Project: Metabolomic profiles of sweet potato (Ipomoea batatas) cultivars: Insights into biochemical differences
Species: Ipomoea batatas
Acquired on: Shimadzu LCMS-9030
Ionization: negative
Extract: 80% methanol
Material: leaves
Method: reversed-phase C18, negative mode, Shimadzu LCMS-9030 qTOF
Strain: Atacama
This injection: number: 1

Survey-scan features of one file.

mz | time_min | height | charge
897.1972 | 4.09 | 1.6e3 | -
445.1138 | 4.09 | 1.3e3 | -
469.1686 | 4.09 | 2.7e3 | -
415.1979 | 4.09 | 2.0e3 | -
759.1622 | 4.09 | 1.3e3 | -
848.2155 | 4.09 | 1.1e3 | -
371.1350 | 4.10 | 3.9e3 | -
457.2087 | 4.10 | 3.8e3 | 1
399.0726 | 4.10 | 2.4e3 | -
309.1015 | 4.10 | 2.0e3 | -
411.2035 | 4.10 | 1.9e3 | -
598.0738 | 4.10 | 1.5e3 | -
472.0873 | 4.10 | 1.4e3 | -
490.9795 | 4.10 | 1.3e3 | -
204.0083 | 4.10 | 2.2e3 | -
489.9838 | 4.10 | 1.9e3 | -
515.6560 | 4.10 | 1.3e3 | -
751.1531 | 4.10 | 1.3e3 | -
445.2450 | 4.10 | 1.2e3 | -
454.1054 | 4.10 | 1.2e3 | -
661.1592 | 4.10 | 3.7e3 | 1
430.1550 | 4.10 | 2.8e3 | -
681.1677 | 4.10 | 2.7e3 | -
433.2449 | 4.10 | 2.1e3 | -
597.0987 | 4.10 | 1.6e3 | -
639.1379 | 4.10 | 1.1e3 | -
555.2084 | 4.10 | 1.1e3 | -
605.1831 | 4.11 | 3.2e3 | 1
923.3564 | 4.11 | 2.5e3 | 1
474.9653 | 4.11 | 2.4e3 | -
927.2592 | 4.11 | 2.2e3 | 1
623.1430 | 4.11 | 1.9e3 | 1
457.1146 | 4.11 | 1.7e3 | -
635.2359 | 4.11 | 1.7e3 | -
469.2203 | 4.11 | 1.6e3 | -
547.1966 | 4.11 | 1.5e3 | -
429.1676 | 4.11 | 1.3e3 | -
287.0961 | 4.11 | 1.2e3 | -
627.1095 | 4.11 | 1.2e3 | -
700.1385 | 4.11 | 1.2e3 | -
